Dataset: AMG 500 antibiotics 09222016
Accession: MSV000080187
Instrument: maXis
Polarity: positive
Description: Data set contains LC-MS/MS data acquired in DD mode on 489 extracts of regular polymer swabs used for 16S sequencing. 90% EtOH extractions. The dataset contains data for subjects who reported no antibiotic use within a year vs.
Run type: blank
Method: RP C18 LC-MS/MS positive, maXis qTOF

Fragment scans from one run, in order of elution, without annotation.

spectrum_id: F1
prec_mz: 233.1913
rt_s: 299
data:
  106.0351: 10
  117.9982: 10
  125.0725: 9
  145.0664: 9
  160.9943: 8
  161.1323: 5
  162.1038: 11
  173.1296: 7
  190.0820: 7
  201.1218: 6
  206.0482: 6
  209.0256: 6
  217.1581: 26
  217.2240: 6
  219.1360: 14
  229.9973: 6
  230.1389: 8
  233.1922: 100

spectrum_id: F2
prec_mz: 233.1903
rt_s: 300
data:
  105.0267: 16
  149.1350: 6
  157.1004: 7
  161.0947: 8
  169.0526: 7
  169.1068: 5
  172.1346: 10
  178.1310: 5
  183.0819: 6
  203.1413: 8
  210.9640: 5
  212.1205: 7
  214.1241: 6
  215.0834: 6
  217.1619: 17
  224.9944: 7
  229.9930: 8
  233.1919: 100

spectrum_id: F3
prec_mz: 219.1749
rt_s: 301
data:
  83.0731: 4
  85.0280: 4
  105.0452: 4
  123.1240: 6
  128.0654: 7
  129.1004: 3
  135.0788: 6
  162.9957: 4
  163.1105: 10
  168.9853: 5
  171.0847: 4
  174.0718: 4
  179.0532: 6
  184.0142: 4
  191.1097: 4
  202.1250: 9
  203.1355: 3
  219.1751: 100

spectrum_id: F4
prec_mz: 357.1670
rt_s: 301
data:
  95.0934: 7
  105.0335: 20
  121.0598: 7
  133.0925: 8
  135.0946: 7
  149.0137: 8
  163.0738: 15
  212.2160: 10
  217.1927: 7
  227.1330: 6
  228.1297: 10
  266.3034: 8
  280.9940: 10
  281.9277: 8
  320.2648: 9
  327.2864: 9
  355.2430: 9
  357.1668: 100

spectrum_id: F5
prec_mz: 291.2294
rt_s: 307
data:
  82.0744: 6
  109.0203: 5
  121.0414: 7
  149.0203: 5
  167.0577: 5
  171.0142: 5
  184.9350: 6
  219.1056: 5
  227.2062: 5
  255.1732: 5
  255.2490: 5
  257.0598: 8
  273.1443: 5
  274.2227: 7
  276.0228: 6
  279.2101: 7
  287.1926: 5
  291.2319: 100

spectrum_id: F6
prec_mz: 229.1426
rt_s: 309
data:
  74.9334: 10
  84.0837: 8
  137.0974: 5
  143.0800: 11
  145.9282: 6
  151.0388: 13
  151.1512: 11
  152.1495: 11
  154.1850: 7
  154.9910: 7
  160.9766: 8
  170.1070: 6
  175.1447: 8
  181.9472: 11
  186.9991: 12
  207.0602: 14
  213.1195: 8
  229.1400: 100

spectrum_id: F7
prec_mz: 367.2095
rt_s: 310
data:
  81.0715: 14
  93.0748: 12
  98.9592: 13
  106.0062: 13
  112.0871: 13
  123.1223: 15
  133.1025: 17
  204.0964: 13
  219.2130: 15
  245.0613: 15
  246.1049: 12
  307.1947: 12
  329.2244: 13
  333.2738: 12
  335.2418: 13
  344.3391: 12
  351.2911: 17
  367.2146: 100

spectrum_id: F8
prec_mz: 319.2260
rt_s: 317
data:
  81.0703: 6
  89.0602: 5
  113.0624: 7
  120.9948: 7
  147.1090: 4
  150.1232: 7
  181.0881: 5
  237.1167: 5
  245.0731: 6
  254.0837: 7
  258.9853: 8
  264.1731: 4
  281.3228: 9
  313.0288: 6
  313.1653: 6
  317.0053: 7
  317.1929: 7
  319.2229: 100

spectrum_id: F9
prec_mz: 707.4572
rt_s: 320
data:
  80.0529: 2
  87.0423: 2
  89.0585: 6
  121.0648: 2
  124.0778: 2
  133.0877: 11
  135.0837: 2
  155.1032: 3
  164.1054: 3
  165.0891: 3
  177.1124: 4
  227.2066: 4
  232.1236: 2
  291.2310: 3
  704.4479: 3
  705.4220: 9
  705.9193: 10
  707.4534: 100

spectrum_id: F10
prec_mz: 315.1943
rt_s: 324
data:
  93.0653: 7
  109.0999: 7
  111.1168: 15
  113.1365: 7
  159.0320: 9
  172.9329: 8
  181.0197: 9
  201.1330: 7
  250.8598: 7
  261.2274: 8
  269.2455: 7
  279.2344: 12
  280.2333: 11
  296.2935: 8
  297.1730: 8
  313.2173: 7
  313.2415: 12
  315.1953: 100

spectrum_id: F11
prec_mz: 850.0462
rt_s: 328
data:
  245.9390: 3
  246.9234: 5
  247.9361: 4
  299.2569: 7
  563.9618: 3
  675.9799: 5
  808.0005: 100
  809.0044: 15
  850.0481: 18

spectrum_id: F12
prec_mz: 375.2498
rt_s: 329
data:
  115.0533: 4
  118.0496: 5
  141.1677: 3
  229.0746: 3
  230.1355: 4
  248.2439: 3
  288.1417: 3
  315.1806: 4
  324.9557: 3
  331.2483: 4
  333.2399: 3
  344.9841: 3
  353.2040: 3
  355.2236: 6
  356.2620: 3
  356.3655: 3
  373.2333: 4
  375.2525: 100

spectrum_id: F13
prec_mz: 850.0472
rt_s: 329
data:
  175.9878: 5
  243.9408: 7
  245.9329: 4
  246.9268: 10
  299.2577: 11
  299.9267: 6
  309.2048: 4
  348.9773: 4
  471.9647: 4
  543.9625: 7
  563.9653: 7
  637.4764: 4
  675.9761: 4
  694.0053: 5
  808.0013: 100
  808.9990: 15
  809.9996: 5
  850.0498: 22

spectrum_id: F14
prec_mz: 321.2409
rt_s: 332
data:
  107.0674: 7
  119.0894: 6
  121.0985: 6
  149.0979: 7
  149.1310: 6
  179.1805: 7
  195.0487: 6
  198.9674: 6
  215.2147: 6
  220.0120: 8
  223.9486: 4
  239.0959: 5
  247.1675: 7
  265.2292: 6
  268.9823: 8
  319.2231: 24
  319.3046: 4
  321.2426: 100

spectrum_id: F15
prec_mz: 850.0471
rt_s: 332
data:
  161.0320: 4
  212.9157: 5
  245.9346: 5
  246.9180: 6
  248.9141: 5
  257.9367: 4
  265.1632: 4
  268.9569: 4
  543.9561: 6
  656.9736: 5
  675.9825: 16
  678.0268: 4
  695.9781: 5
  710.3879: 8
  807.9998: 100
  809.0077: 12
  809.9745: 3
  850.0523: 20

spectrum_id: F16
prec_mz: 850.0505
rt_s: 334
data:
  212.9188: 4
  227.9286: 5
  245.9369: 6
  299.2578: 5
  299.9360: 3
  523.4659: 4
  523.9600: 4
  543.9615: 4
  563.9648: 5
  655.9789: 4
  675.9796: 9
  808.0018: 100
  809.0059: 18
  810.0099: 7
  850.0502: 12

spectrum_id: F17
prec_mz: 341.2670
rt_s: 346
data:
  85.1019: 3
  95.0139: 3
  114.9730: 3
  143.1036: 4
  147.1171: 4
  149.1291: 3
  177.1608: 3
  179.9239: 3
  182.1647: 4
  199.1641: 3
  281.2707: 5
  286.0844: 3
  297.2259: 3
  308.2333: 3
  311.1981: 2
  318.0601: 2
  318.2482: 3
  341.2644: 100

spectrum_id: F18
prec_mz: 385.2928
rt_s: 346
data:
  81.0682: 4
  85.0646: 6
  93.0379: 5
  124.1112: 4
  165.1000: 5
  217.8202: 6
  291.2612: 5
  305.2456: 5
  323.6954: 5
  325.2814: 5
  330.2892: 4
  348.2885: 12
  349.2921: 6
  349.3127: 6
  351.2944: 5
  373.2179: 5
  383.1771: 4
  385.2920: 100

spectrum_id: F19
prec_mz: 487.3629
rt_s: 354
data:
  89.0603: 6
  111.1183: 5
  129.0761: 4
  154.0617: 4
  163.0328: 4
  165.0893: 6
  168.8719: 4
  176.1157: 5
  198.9995: 4
  225.0990: 5
  260.0085: 6
  282.0948: 4
  313.2666: 6
  366.1933: 5
  421.3546: 4
  485.1149: 6
  485.4848: 5
  487.3573: 100

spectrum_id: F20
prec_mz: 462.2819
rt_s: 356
data:
  133.0874: 17
  153.1271: 17
  192.0060: 22
  223.0612: 39
  225.0390: 32
  235.0573: 18
  259.0076: 18
  259.8712: 17
  263.1172: 15
  299.0618: 17
  301.0669: 16
  327.2360: 15
  355.0656: 25
  399.8911: 21
  459.3567: 21
  460.2584: 31
  460.3140: 25
  462.2778: 100

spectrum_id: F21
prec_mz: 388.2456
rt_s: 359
data:
  80.0243: 5
  96.0833: 5
  109.1078: 4
  123.1153: 4
  162.0597: 4
  191.0790: 5
  191.1815: 6
  194.0126: 5
  194.1180: 6
  212.1242: 6
  225.0414: 8
  254.2547: 5
  276.1201: 8
  324.2354: 4
  350.0168: 5
  373.3199: 6
  386.3964: 6
  388.2452: 100

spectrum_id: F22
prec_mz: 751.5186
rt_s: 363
data:
  79.0541: 1
  95.0499: 1
  123.0654: 1
  133.0919: 3
  147.1148: 1
  183.9539: 1
  184.0723: 2
  189.1268: 1
  216.9436: 2
  243.1549: 2
  513.3147: 4
  573.3425: 1
  711.9576: 2
  747.5598: 1
  748.5334: 2
  748.5771: 2
  749.4741: 2
  751.5175: 100

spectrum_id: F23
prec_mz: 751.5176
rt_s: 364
data:
  89.0585: 1
  133.0860: 1
  134.0880: 1
  177.1105: 1
  257.1854: 1
  391.2898: 1
  432.3210: 1
  453.2918: 1
  574.3392: 1
  574.3658: 1
  693.3730: 1
  711.9650: 1
  747.5629: 2
  748.3824: 1
  748.5653: 3
  749.3993: 1
  749.4722: 1
  751.5171: 100

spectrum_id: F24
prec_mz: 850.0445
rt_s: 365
data:
  137.1335: 3
  185.9466: 4
  243.9413: 3
  245.9346: 4
  246.9229: 4
  297.9370: 3
  299.9275: 4
  319.9344: 6
  411.9384: 3
  655.9648: 6
  675.9813: 11
  807.9998: 100
  809.0024: 14
  846.5738: 3
  850.0518: 20

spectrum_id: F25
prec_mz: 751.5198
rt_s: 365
data:
  91.0652: 2
  119.0908: 3
  123.1127: 3
  133.0859: 5
  162.1321: 3
  216.9650: 3
  311.2980: 3
  337.2798: 4
  343.2175: 3
  453.3053: 3
  481.2138: 3
  569.6313: 3
  572.3151: 3
  574.3672: 3
  711.9567: 3
  748.4012: 3
  749.4755: 3
  751.5198: 100

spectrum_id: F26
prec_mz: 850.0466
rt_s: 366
data:
  135.9760: 3
  182.9662: 5
  183.9530: 3
  212.9135: 4
  234.9604: 3
  245.9365: 9
  299.2590: 5
  299.9268: 6
  319.9363: 6
  671.3758: 4
  675.9763: 12
  693.9969: 5
  695.9894: 3
  807.9987: 100
  809.0070: 23
  809.9982: 6
  846.5676: 3
  850.0391: 12

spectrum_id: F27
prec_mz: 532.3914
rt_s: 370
data:
  77.0586: 9
  99.0794: 13
  101.0964: 11
  108.0860: 4
  115.0731: 11
  117.0905: 100
  118.0954: 9
  146.1110: 12
  166.1299: 4
  175.1344: 49
  176.1321: 8
  233.1746: 33
  248.9170: 3
  271.1133: 4
  291.2295: 8
  292.2192: 4
  299.2560: 4
  532.3863: 10

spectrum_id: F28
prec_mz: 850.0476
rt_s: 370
data:
  87.0426: 3
  167.9395: 3
  175.9867: 3
  185.9471: 3
  219.1799: 4
  229.9571: 3
  243.9423: 8
  245.9341: 9
  246.9260: 7
  299.2621: 7
  523.4672: 4
  551.3394: 4
  563.9718: 3
  655.9677: 4
  675.9822: 13
  808.0023: 100
  808.9995: 23
  850.0528: 9

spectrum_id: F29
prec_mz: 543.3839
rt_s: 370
data:
  81.0299: 55
  89.0599: 10
  97.0632: 11
  99.0793: 14
  108.0870: 18
  117.0896: 100
  135.1030: 13
  137.1036: 14
  175.1357: 29
  176.1328: 13
  219.1272: 13
  233.1765: 42
  291.2201: 34
  313.1967: 16
  371.1967: 11
  389.2527: 16
  487.3276: 12
  498.5158: 16

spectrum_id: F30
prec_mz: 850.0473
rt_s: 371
data:
  212.9144: 3
  246.9211: 5
  299.2635: 3
  523.4745: 7
  563.9670: 5
  675.9781: 10
  807.8731: 3
  808.0027: 100
  809.0039: 19
  809.9926: 3
  850.0355: 7

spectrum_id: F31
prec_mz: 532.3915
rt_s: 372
data:
  87.0428: 10
  99.0790: 24
  101.0946: 13
  115.0738: 16
  117.0902: 100
  118.0960: 9
  124.9995: 7
  128.0664: 6
  157.1227: 7
  159.1457: 7
  167.0659: 7
  175.1346: 70
  233.1772: 14
  255.2315: 7
  329.1858: 6
  355.2712: 7
  373.7900: 6
  530.3030: 7

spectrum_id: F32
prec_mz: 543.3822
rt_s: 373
data:
  80.9530: 11
  81.0304: 28
  101.0975: 16
  117.0922: 100
  118.0907: 15
  157.1032: 12
  157.1225: 17
  175.1329: 15
  233.1791: 27
  274.1776: 16
  291.2176: 19
  319.7583: 13
  331.2139: 15
  429.2792: 19
  447.2980: 15
  448.3093: 13
  451.4944: 12
  505.3291: 16

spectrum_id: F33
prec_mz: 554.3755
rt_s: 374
data:
  81.0302: 4
  117.0922: 5
  175.1348: 6
  186.1365: 5
  215.1431: 3
  291.1932: 2
  305.0575: 2
  355.0544: 3
  357.0732: 2
  411.1337: 2
  426.9076: 3
  445.2721: 3
  496.2599: 2
  511.2653: 4
  545.1768: 2
  551.6345: 6
  551.8622: 4
  554.3704: 100

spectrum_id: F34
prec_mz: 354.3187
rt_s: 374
data:
  77.0002: 17
  79.0189: 14
  81.0699: 25
  117.0727: 49
  131.0872: 19
  147.0832: 22
  153.1183: 19
  313.2881: 68
  314.2944: 14
  331.3042: 100
  334.7573: 14
  335.2996: 25
  335.7671: 20
  338.3492: 16
  343.2651: 23
  349.3135: 25
  352.2688: 21
  352.3351: 16

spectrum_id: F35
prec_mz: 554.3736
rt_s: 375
data:
  81.0313: 8
  101.0959: 6
  117.0669: 6
  117.0923: 19
  128.0327: 6
  135.9767: 7
  175.1332: 14
  177.1216: 8
  233.1739: 8
  242.0742: 7
  256.2691: 16
  371.1068: 6
  398.1400: 8
  406.6646: 7
  487.2397: 7
  526.3552: 7
  552.3495: 6
  554.3729: 100

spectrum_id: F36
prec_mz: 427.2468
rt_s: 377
data:
  113.0982: 5
  119.0847: 4
  167.0541: 5
  170.9663: 4
  179.0644: 5
  231.0778: 7
  255.0625: 5
  269.1124: 4
  283.1453: 5
  301.1479: 7
  311.0190: 5
  313.2644: 8
  315.1223: 7
  336.1248: 5
  355.2303: 5
  410.1003: 5
  424.3824: 5
  427.2468: 100

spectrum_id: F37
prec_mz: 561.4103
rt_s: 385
data:
  87.0395: 4
  99.0797: 10
  101.0974: 4
  108.0846: 6
  115.0750: 3
  117.0909: 100
  146.1143: 12
  159.1352: 4
  175.1067: 4
  175.1339: 55
  176.1354: 4
  204.1508: 5
  233.1729: 26
  234.1825: 5
  559.3873: 27
  559.5072: 5

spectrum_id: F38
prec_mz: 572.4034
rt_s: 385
data:
  81.0312: 33
  99.0803: 12
  117.0910: 100
  118.0934: 6
  175.1332: 49
  186.1246: 8
  233.1746: 11
  259.9525: 5
  291.2090: 6
  331.2068: 8
  371.2473: 6
  389.2560: 12
  390.2519: 6
  399.1492: 5
  447.2966: 9
  503.3338: 6
  505.3387: 7
  563.3865: 7

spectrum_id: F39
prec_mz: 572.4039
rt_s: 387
data:
  81.0303: 30
  99.0802: 22
  115.0752: 24
  117.0896: 100
  157.1073: 11
  159.1004: 9
  175.1329: 55
  176.1201: 10
  186.1248: 40
  233.1744: 25
  291.2228: 10
  389.2495: 13
  447.2957: 24
  487.3182: 10
  506.3422: 7
  545.3655: 11
  546.3752: 7
  563.3710: 7

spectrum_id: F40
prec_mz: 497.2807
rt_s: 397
data:
  83.0840: 7
  98.9838: 6
  137.1332: 8
  158.9659: 7
  161.1193: 7
  181.1249: 11
  217.1948: 7
  222.1436: 8
  223.1667: 7
  236.1335: 13
  284.1447: 12
  370.2219: 8
  384.3212: 7
  385.2106: 9
  427.8080: 6
  476.3542: 7
  494.3785: 6
  497.2801: 100

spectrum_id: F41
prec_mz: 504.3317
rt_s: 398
data:
  104.1041: 3
  117.0525: 3
  121.0278: 4
  123.0851: 4
  144.0713: 4
  145.0723: 4
  168.0592: 3
  189.1350: 3
  197.0799: 11
  203.1135: 3
  338.2051: 4
  427.0986: 3
  501.2999: 4
  501.3723: 8
  501.7953: 3
  502.2332: 3
  502.3163: 27
  504.3272: 100

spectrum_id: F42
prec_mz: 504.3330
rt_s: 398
data:
  123.0816: 5
  145.1023: 7
  181.1242: 11
  190.1253: 13
  197.0795: 9
  209.1382: 9
  211.0656: 5
  217.1500: 5
  236.2073: 8
  252.1271: 6
  254.1256: 6
  283.2758: 6
  399.3182: 7
  445.3340: 5
  501.3732: 13
  501.7986: 10
  502.3104: 33
  504.3301: 100

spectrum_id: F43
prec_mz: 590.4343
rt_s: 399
data:
  87.0419: 4
  99.0800: 10
  101.0942: 4
  108.0851: 5
  115.0750: 4
  117.0906: 100
  118.0966: 7
  133.0857: 4
  144.0775: 4
  146.1139: 7
  173.1218: 3
  175.1330: 52
  176.1340: 3
  204.1526: 5
  233.1734: 24
  291.2177: 4
  309.2341: 5
  588.3568: 6

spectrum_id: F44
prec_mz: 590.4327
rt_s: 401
data:
  97.0642: 5
  99.0791: 11
  101.0984: 8
  108.0853: 7
  115.0766: 9
  117.0905: 100
  118.0911: 13
  135.1031: 6
  137.1008: 7
  146.1152: 7
  175.1326: 67
  176.1353: 9
  177.1390: 6
  233.1743: 28
  309.2269: 6
  358.1991: 8
  418.2271: 6
  588.3491: 8

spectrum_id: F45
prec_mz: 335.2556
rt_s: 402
data:
  142.1183: 3
  151.0614: 2
  164.0796: 2
  165.1623: 2
  189.1621: 2
  194.0766: 2
  203.1051: 2
  224.1302: 11
  247.2365: 1
  272.9982: 1
  280.2344: 3
  317.2852: 2
  319.2075: 2
  333.2465: 3
  333.2818: 17
  335.2552: 100

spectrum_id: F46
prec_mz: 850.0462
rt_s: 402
data:
  162.9655: 5
  183.9536: 6
  227.9265: 7
  228.9111: 7
  236.9580: 7
  245.9393: 20
  246.9253: 5
  247.9265: 6
  250.9145: 5
  268.9231: 5
  319.9389: 5
  675.9810: 16
  808.0035: 100
  808.9050: 5
  809.0131: 22
  847.5399: 34
  848.5392: 14
  850.0482: 20

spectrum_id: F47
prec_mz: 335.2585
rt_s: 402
data:
  114.1258: 4
  133.0998: 4
  162.9044: 4
  168.0315: 4
  201.1836: 5
  207.2115: 5
  218.8716: 4
  233.2152: 7
  236.8907: 5
  245.2306: 4
  269.1716: 5
  287.1588: 4
  293.0359: 6
  298.1086: 4
  319.2961: 4
  333.1667: 4
  333.2805: 54
  335.2536: 100

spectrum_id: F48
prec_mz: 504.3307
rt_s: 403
data:
  89.0562: 4
  109.0615: 2
  159.1223: 2
  162.1296: 3
  163.1102: 3
  178.1236: 3
  190.1227: 3
  191.1281: 4
  216.0970: 3
  218.1174: 4
  278.1006: 2
  283.2621: 4
  332.1888: 4
  334.9814: 3
  349.7419: 2
  501.3465: 2
  502.3107: 12
  504.3306: 100

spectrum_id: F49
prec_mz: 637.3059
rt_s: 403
data:
  83.0487: 4
  133.1000: 4
  141.0683: 5
  147.1176: 10
  175.0175: 6
  227.0409: 4
  227.0604: 4
  239.0437: 6
  337.0244: 29
  338.0166: 3
  393.0874: 19
  525.1805: 9
  577.3770: 4
  581.2419: 54
  582.2418: 10
  583.2520: 10
  635.4045: 5
  637.3057: 100

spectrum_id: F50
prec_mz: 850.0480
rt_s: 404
data:
  245.9353: 7
  246.9260: 5
  283.2698: 4
  299.2611: 4
  299.9295: 4
  300.2686: 6
  319.9372: 5
  431.9521: 6
  523.4683: 4
  543.9587: 4
  655.9644: 4
  675.9889: 13
  808.0021: 100
  809.0060: 18
  846.6102: 7
  848.4907: 4
  848.5281: 5
  850.0430: 22

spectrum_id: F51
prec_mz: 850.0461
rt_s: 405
data:
  212.9153: 5
  245.9375: 14
  247.9325: 4
  248.9136: 5
  283.2643: 28
  284.2690: 8
  299.2562: 9
  299.9301: 4
  563.9812: 4
  675.9763: 9
  808.0024: 100
  809.0031: 23
  830.6039: 3
  846.6183: 11
  847.6158: 8
  850.0505: 14

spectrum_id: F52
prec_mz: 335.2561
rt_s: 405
data:
  80.9470: 18
  81.0527: 21
  133.0970: 22
  145.0953: 13
  150.9408: 16
  152.1040: 17
  175.1425: 20
  178.0115: 21
  191.0800: 24
  195.0952: 21
  227.2007: 17
  260.1978: 19
  333.0353: 11
  333.1432: 15
  333.2740: 100

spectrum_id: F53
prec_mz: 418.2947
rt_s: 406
data:
  129.1376: 4
  134.0859: 5
  141.1270: 6
  148.9844: 5
  155.0064: 5
  163.1445: 5
  171.0693: 6
  171.1485: 4
  173.0000: 4
  175.1060: 7
  249.0455: 4
  264.0613: 4
  319.2973: 5
  393.0190: 4
  400.3257: 4
  401.1190: 5
  416.2769: 9
  418.2933: 100

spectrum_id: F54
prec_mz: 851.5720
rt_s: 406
data:
  245.9403: 2
  246.9209: 1
  283.2646: 6
  284.2667: 3
  523.4738: 1
  675.9815: 2
  808.0001: 28
  808.9988: 3
  809.9972: 1
  830.6019: 2
  847.6176: 3
  848.6313: 1
  850.0550: 5
  851.5707: 100

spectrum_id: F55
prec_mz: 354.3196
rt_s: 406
data:
  75.0263: 13
  77.0049: 17
  79.0207: 17
  93.0345: 18
  95.0154: 45
  117.0728: 54
  131.0900: 45
  139.1449: 13
  147.0827: 27
  230.1393: 22
  245.2313: 14
  277.1320: 13
  295.2814: 33
  313.2962: 52
  331.3049: 100
  332.3033: 54
  349.3115: 21
  354.3168: 37

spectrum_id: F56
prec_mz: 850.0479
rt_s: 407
data:
  227.9248: 4
  243.9421: 7
  245.9390: 29
  248.9250: 5
  283.2648: 49
  284.2669: 13
  297.9293: 5
  299.2605: 7
  299.9278: 6
  524.4718: 5
  543.9636: 5
  563.9666: 8
  675.9760: 14
  808.0002: 100
  809.0085: 19
  846.6235: 10
  847.6195: 16
  850.0488: 18

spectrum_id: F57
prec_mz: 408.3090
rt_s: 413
data:
  81.0179: 61
  94.0260: 21
  122.0582: 6
  123.0656: 7
  136.0748: 8
  150.0901: 7
  164.1051: 8
  178.1208: 6
  206.1523: 9
  220.1688: 9
  221.1748: 55
  222.1772: 11
  248.1591: 8
  250.1780: 100
  251.1821: 16
  266.1749: 34
  362.3059: 6
  406.2964: 11

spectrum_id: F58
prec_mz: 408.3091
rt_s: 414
data:
  81.0176: 32
  94.0267: 11
  95.0308: 8
  108.0430: 7
  121.0348: 6
  136.0746: 10
  150.0892: 9
  165.0821: 5
  178.1129: 5
  191.1318: 5
  221.1730: 51
  222.1833: 11
  250.1767: 100
  266.1732: 36
  267.1798: 7
  283.2603: 18
  406.2923: 15
  406.3408: 7

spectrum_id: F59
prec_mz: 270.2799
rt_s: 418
data:
  81.0673: 7
  83.0877: 18
  111.1146: 9
  115.9625: 7
  117.9599: 10
  146.0850: 12
  168.9835: 8
  170.1568: 9
  171.0237: 5
  223.1865: 15
  229.2360: 8
  252.2501: 11
  253.2183: 9
  258.1513: 10
  268.2615: 8
  270.2795: 100

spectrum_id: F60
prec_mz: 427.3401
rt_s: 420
data:
  95.0121: 4
  106.0738: 5
  120.0826: 7
  133.9283: 4
  139.0569: 4
  171.0849: 5
  192.2380: 4
  199.1102: 4
  239.1498: 4
  287.0766: 5
  295.2750: 3
  315.1207: 7
  324.3284: 4
  339.2626: 4
  345.3449: 4
  362.1553: 4
  425.2881: 21
  427.3404: 100

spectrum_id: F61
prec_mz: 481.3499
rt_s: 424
data:
  109.1000: 4
  115.9640: 4
  144.9634: 3
  155.9932: 5
  173.0975: 5
  181.0265: 6
  206.0311: 4
  209.0748: 3
  209.1949: 3
  215.1284: 3
  229.0028: 3
  255.2432: 7
  262.9337: 3
  280.2882: 5
  337.2003: 4
  478.3314: 4
  479.4352: 5
  481.3532: 100

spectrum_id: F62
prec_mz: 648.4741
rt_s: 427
data:
  77.0585: 5
  87.0456: 3
  99.0801: 14
  101.0959: 5
  108.0864: 3
  115.0733: 5
  117.0910: 100
  118.0935: 4
  146.1134: 16
  175.1321: 43
  176.1337: 3
  204.1590: 4
  233.1752: 24
  291.2184: 6
  367.2699: 3
  645.4527: 21
  646.4490: 10

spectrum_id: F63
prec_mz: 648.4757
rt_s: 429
data:
  87.0439: 10
  99.0792: 17
  108.0863: 21
  115.0771: 25
  117.0910: 78
  137.1053: 26
  146.1120: 13
  159.1340: 6
  166.1228: 6
  175.1335: 100
  176.1383: 10
  204.1534: 15
  233.1738: 33
  309.2280: 7
  381.3039: 7
  425.3069: 7
  645.4551: 24
  646.4537: 9

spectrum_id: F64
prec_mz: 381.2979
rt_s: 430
data:
  137.1321: 10
  147.1222: 8
  165.9479: 8
  175.1172: 16
  177.1185: 10
  209.1415: 9
  213.0231: 10
  251.0472: 9
  254.9517: 9
  277.1665: 9
  307.2003: 9
  308.2914: 11
  321.3247: 14
  338.3355: 17
  361.2830: 12
  374.2497: 13
  379.1653: 14
  381.3007: 100

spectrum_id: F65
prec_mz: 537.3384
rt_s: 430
data:
  87.0436: 7
  98.0953: 4
  99.0827: 6
  146.0679: 5
  254.1353: 7
  281.2980: 32
  282.2805: 100
  283.2800: 22
  299.0611: 5
  299.3068: 31
  300.3021: 9
  359.7852: 5
  359.9976: 5
  371.0983: 5
  425.2647: 5
  426.2844: 5
  535.3602: 8
  537.3422: 33

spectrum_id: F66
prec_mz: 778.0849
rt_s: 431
data:
  181.9560: 14
  184.0753: 23
  193.0502: 15
  206.9609: 13
  225.9320: 18
  237.9424: 13
  339.2937: 24
  370.7290: 13
  429.9616: 13
  501.8637: 15
  541.4378: 13
  561.9650: 16
  581.9741: 17
  618.3135: 18
  693.9857: 100
  694.9902: 14
  736.0395: 53
  774.6523: 14

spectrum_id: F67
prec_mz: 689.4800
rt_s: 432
data:
  98.1040: 3
  99.0802: 3
  100.0838: 3
  126.1391: 3
  131.0921: 3
  141.0718: 4
  282.2824: 10
  289.1625: 3
  368.1427: 3
  369.8041: 3
  389.2103: 3
  400.3285: 4
  446.3570: 4
  524.9124: 3
  589.9075: 4
  686.4301: 3
  687.3879: 4
  689.4827: 100

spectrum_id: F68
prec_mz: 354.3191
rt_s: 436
data:
  76.0765: 10
  77.0050: 9
  79.0215: 13
  95.0161: 17
  97.1000: 9
  113.0253: 7
  113.0774: 12
  117.0735: 11
  131.0878: 36
  135.0817: 7
  147.0862: 15
  149.1002: 10
  230.1376: 7
  313.2950: 38
  314.2914: 14
  331.3033: 100
  332.3091: 24
  354.3206: 35

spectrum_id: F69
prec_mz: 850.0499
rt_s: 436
data:
  227.9274: 3
  245.9373: 14
  246.9213: 5
  451.9500: 3
  563.9779: 6
  583.9745: 3
  669.4277: 3
  675.9803: 10
  695.9884: 4
  808.0043: 100
  809.0051: 16
  850.0397: 14

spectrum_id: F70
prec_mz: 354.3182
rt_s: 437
data:
  75.0260: 11
  77.0039: 8
  79.0217: 20
  95.0160: 25
  97.1012: 8
  117.0734: 9
  121.0680: 11
  131.0868: 32
  135.0847: 12
  147.0849: 6
  149.1059: 7
  295.2888: 11
  313.2959: 43
  314.2979: 14
  331.3047: 100
  332.3039: 29
  338.3430: 7
  349.3199: 12

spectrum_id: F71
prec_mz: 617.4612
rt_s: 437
data:
  101.0618: 4
  115.0787: 4
  117.0897: 6
  122.9914: 4
  150.0091: 4
  169.0478: 3
  205.1960: 4
  211.0848: 3
  230.1205: 3
  248.9136: 4
  261.1652: 3
  335.2176: 4
  372.1126: 3
  414.2859: 3
  471.2384: 4
  481.9083: 5
  615.4102: 47
  617.4620: 100

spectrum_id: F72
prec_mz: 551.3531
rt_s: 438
data:
  95.0107: 5
  99.0814: 13
  115.0771: 6
  117.0884: 23
  133.0836: 6
  141.0738: 5
  157.1223: 13
  166.1265: 5
  175.1323: 21
  185.0784: 5
  273.1900: 4
  283.2682: 6
  292.1541: 7
  491.3204: 6
  527.9961: 8
  548.3575: 5
  549.3742: 8
  551.3574: 100

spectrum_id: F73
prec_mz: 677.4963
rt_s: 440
data:
  99.0809: 4
  108.0858: 7
  115.0748: 29
  117.0918: 100
  118.0976: 5
  146.1121: 13
  157.1269: 4
  175.1325: 75
  176.1393: 7
  204.1538: 10
  233.1743: 24
  251.1872: 5
  291.2173: 7
  367.2796: 4
  465.3516: 5
  497.3662: 6
  674.4539: 4
  675.4567: 9

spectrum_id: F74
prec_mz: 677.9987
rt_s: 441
data:
  87.0437: 5
  99.0806: 10
  108.0862: 15
  115.0738: 20
  117.0906: 100
  118.0942: 4
  146.1156: 11
  157.1206: 5
  159.1396: 6
  166.1272: 18
  175.1323: 54
  176.1396: 8
  204.1517: 9
  233.1747: 26
  234.1796: 5
  291.2165: 6
  675.4572: 4
  676.4680: 5
